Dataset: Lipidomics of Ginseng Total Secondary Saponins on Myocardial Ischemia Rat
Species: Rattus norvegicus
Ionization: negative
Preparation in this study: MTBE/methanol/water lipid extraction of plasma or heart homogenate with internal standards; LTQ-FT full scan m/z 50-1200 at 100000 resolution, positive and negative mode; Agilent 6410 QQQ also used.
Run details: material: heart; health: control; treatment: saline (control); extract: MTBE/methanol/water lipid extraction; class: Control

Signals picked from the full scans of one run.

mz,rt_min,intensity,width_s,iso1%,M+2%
762.515,14.48,1.7e3,20,-,-
785.515,14.50,1.3e3,10,-,-
722.667,14.54,7.3e3,8,51,-
826.538,14.54,1.6e3,7,-,-
923.508,14.63,1.8e3,26,-,-
894.549,14.65,1.5e3,12,-,-
969.756,14.68,9.1e3,10,59,-
1032.803,14.68,4.7e3,9,73,-
995.771,14.68,3.5e3,8,67,-
1013.781,14.68,3.1e3,7,-,-
885.548,14.68,1.2e3,10,-,-
803.565,14.70,1.6e3,12,-,-
982.787,14.79,2.9e3,8,-,-
1008.803,14.81,4.1e3,5,-,-
830.563,14.90,1.0e3,10,-,-
713.439,15.05,1.0e3,12,-,-
1186.741,15.06,1.3e3,19,-,-
717.476,15.08,2.3e3,21,-,-
736.479,15.10,4.6e3,20,-,-
826.512,15.10,1.1e3,14,-,-
849.563,15.14,2.9e3,14,-,-
918.494,15.14,2.4e3,13,78,-
723.478,15.16,7.2e3,16,77,-
966.661,15.16,3.6e3,19,-,-
627.409,15.16,2.3e3,10,-,-
413.278,15.16,2.0e3,15,-,-
740.451,15.16,7.1e2,13,-,-
805.409,15.17,5.6e3,20,48,-
875.597,15.17,2.9e3,13,-,-
737.482,15.17,1.8e3,21,-,-
836.566,15.17,1.5e3,17,-,-
791.489,15.19,4.9e3,19,41,-
762.513,15.19,4.0e3,16,44,-
850.569,15.19,1.6e3,8,-,-
939.642,15.21,6.4e3,16,57,-
600.390,15.21,3.3e3,20,-,-
837.478,15.21,2.2e3,4,-,-
790.580,15.21,1.3e3,17,-,-
922.578,15.21,9.4e2,10,-,-
716.473,15.23,8.1e3,21,-,-
876.601,15.23,2.1e3,10,-,-
678.500,15.23,1.5e3,4,-,-
1185.737,15.28,2.2e3,22,-,-
713.455,15.32,1.2e3,8,-,-
885.467,15.34,1.7e3,26,-,-
834.527,15.34,1.6e3,19,-,-
418.293,15.36,1.3e3,73,-,-
802.560,15.48,1.9e3,24,-,-
717.477,15.52,2.2e3,8,-,-
836.563,15.52,1.1e3,12,-,-
966.662,15.56,2.3e3,9,-,-
854.579,15.58,8.5e3,22,-,-
939.643,15.58,4.6e3,23,64,-
413.279,15.58,1.3e3,11,-,-
784.510,15.61,1.3e3,17,-,-
1185.739,15.61,1.2e3,7,-,-
849.565,15.63,1.6e3,13,-,-
904.575,15.65,3.4e3,25,-,-
762.514,15.65,2.9e3,22,-,-
804.745,15.68,4.3e3,9,66,-
855.583,15.68,2.5e3,24,-,-
791.490,15.70,4.1e3,23,-,-
736.480,15.70,3.7e3,23,49,-
830.761,15.70,2.0e3,7,-,-
802.561,15.70,1.4e3,5,-,-
805.409,15.74,4.3e3,23,-,-
763.517,15.74,1.4e3,9,-,-
413.279,15.74,1.3e3,8,-,-
918.493,15.79,2.2e3,19,-,-
837.478,15.79,9.8e2,5,-,-
836.566,15.83,1.7e3,5,-,-
830.592,15.85,2.2e3,19,-,-
790.582,15.85,1.4e3,14,-,-
885.468,15.90,1.6e3,8,-,-
678.501,15.94,1.3e3,12,-,-
1185.739,15.96,1.5e3,9,-,-
885.468,16.05,1.4e3,7,-,-
600.390,16.07,3.0e3,42,-,-
723.980,16.09,2.5e3,12,-,-
805.410,16.10,3.8e3,23,53,-
762.514,16.10,2.0e3,7,-,-
855.583,16.12,3.3e3,8,-,-
741.496,16.21,1.0e4,26,21,-
723.477,16.21,2.9e3,12,-,-
829.558,16.23,3.6e3,25,-,-
736.480,16.23,3.3e3,23,-,-
854.580,16.27,6.9e3,25,-,-
858.792,16.27,2.8e3,9,-,-
832.776,16.29,3.8e3,10,56,-
791.490,16.29,3.3e3,26,-,-
716.474,16.30,5.2e3,26,-,-
762.514,16.30,1.5e3,14,-,-
828.554,16.34,8.2e3,26,-,-
864.488,16.34,2.0e3,22,-,-
827.562,16.36,1.0e4,30,21,-
939.643,16.36,3.8e3,12,44,-
838.594,16.38,3.5e3,25,-,-
792.494,16.38,1.5e3,11,-,-
610.419,16.49,1.3e3,8,-,-
717.527,16.52,1.8e3,22,-,-
830.593,16.60,1.2e3,9,-,-
864.488,16.61,2.0e3,14,-,-
790.539,16.69,1.0e3,7,-,-
828.570,16.76,1.7e3,27,-,-
715.471,16.78,1.0e4,121,44,-
805.410,16.80,3.7e3,31,-,-
741.497,16.85,8.1e3,142,19,-
827.562,16.89,1.0e4,171,-,-
886.825,16.89,2.9e3,14,-,-
860.808,16.91,2.1e3,10,-,-
940.646,16.91,2.0e3,9,-,-
918.495,16.91,1.7e3,14,-,-
418.293,16.92,1.3e3,13,-,-
854.580,16.96,5.8e3,31,-,-
791.491,16.98,4.1e3,8,-,-
966.664,17.01,1.7e3,16,-,-
762.514,17.01,1.4e3,21,-,-
828.554,17.03,6.9e3,30,-,-
767.543,17.23,1.0e3,12,-,-
918.498,17.34,1.5e3,5,-,-
766.541,17.47,1.5e3,16,-,-
828.571,17.52,1.2e3,17,-,-
742.499,17.60,2.1e3,22,-,-
888.841,17.63,2.8e3,10,-,-
918.496,17.63,1.3e3,7,-,-
914.856,17.67,3.1e3,7,-,-
736.480,17.69,3.5e3,22,-,-
889.843,17.69,2.2e3,5,-,-
725.510,17.73,2.6e3,35,-,-
829.559,17.76,3.4e3,24,-,-
805.411,17.80,4.0e3,33,-,-
828.570,17.85,1.5e3,15,-,-
418.293,17.93,1.0e3,8,-,-
600.391,18.00,2.3e3,36,-,-
791.491,18.02,4.1e3,40,-,-
940.646,18.02,1.9e3,16,-,-
966.665,18.04,2.2e3,11,-,-
918.495,18.14,1.6e3,10,-,-
747.519,18.14,1.3e3,8,-,-
966.661,18.20,9.4e2,5,-,-
792.494,18.25,2.1e3,7,-,-
742.499,18.42,1.8e3,36,-,-
828.571,18.45,1.5e3,10,-,-
916.871,18.47,2.8e3,4,-,-
940.648,18.65,1.7e3,12,-,-
1185.739,18.67,9.7e2,7,-,-
418.293,18.67,9.4e2,11,-,-
905.579,18.89,1.9e3,20,-,-
918.494,18.89,1.0e3,5,-,-
966.664,18.96,1.2e3,7,-,-
806.413,19.07,1.4e3,10,-,-
940.646,19.20,1.8e3,23,-,-
863.486,19.24,1.5e3,14,-,-
855.583,19.24,1.1e3,15,-,-
677.498,19.27,2.5e3,4,-,-
966.664,19.31,1.3e3,15,-,-
828.570,19.44,1.3e3,9,-,-
742.500,19.55,1.8e3,17,-,-
940.646,19.60,1.7e3,5,-,-
829.559,19.64,3.0e3,23,-,-
677.498,19.69,2.5e3,24,-,-
828.570,19.69,1.5e3,15,-,-
418.293,19.78,1.2e3,24,-,-
600.391,19.80,2.5e3,10,-,-
806.413,19.86,1.5e3,17,-,-
939.644,19.88,3.3e3,12,52,-
742.500,19.89,1.6e3,7,-,-
918.497,19.89,1.6e3,10,-,-
627.410,20.06,1.1e3,13,-,-
725.510,20.20,2.4e3,37,-,-
806.414,20.55,1.3e3,21,-,-
600.390,20.57,2.1e3,15,-,-
849.565,20.70,1.1e3,7,-,-
725.510,20.71,1.5e3,15,-,-
677.498,20.86,2.3e3,30,-,-
940.648,20.86,1.5e3,9,-,-
966.663,20.88,1.8e3,14,-,-
828.569,20.90,1.5e3,12,-,-
600.391,20.99,1.7e3,5,-,-
838.594,21.06,3.7e3,15,-,-
829.558,21.30,1.9e3,25,-,-
725.510,21.35,1.6e3,44,-,-
940.647,21.42,1.7e3,16,-,-
966.663,21.52,1.4e3,9,-,-
742.499,21.53,9.5e2,4,-,-
600.391,21.77,1.6e3,16,-,-
736.480,22.03,2.1e3,63,-,-
418.293,22.17,9.9e2,14,-,-
828.570,22.39,1.2e3,8,-,-
716.474,22.44,2.8e3,7,-,-
418.293,22.59,1.4e3,9,-,-
940.648,22.79,2.7e3,5,-,-
829.559,22.81,1.9e3,19,-,-
736.481,22.86,2.4e3,22,-,-
725.510,22.97,1.9e3,19,-,-
828.571,23.05,1.1e3,10,-,-
600.390,23.14,9.8e2,14,-,-
677.498,23.19,1.9e3,26,-,-
829.558,23.32,2.2e3,32,-,-
849.565,23.37,1.6e3,11,-,-
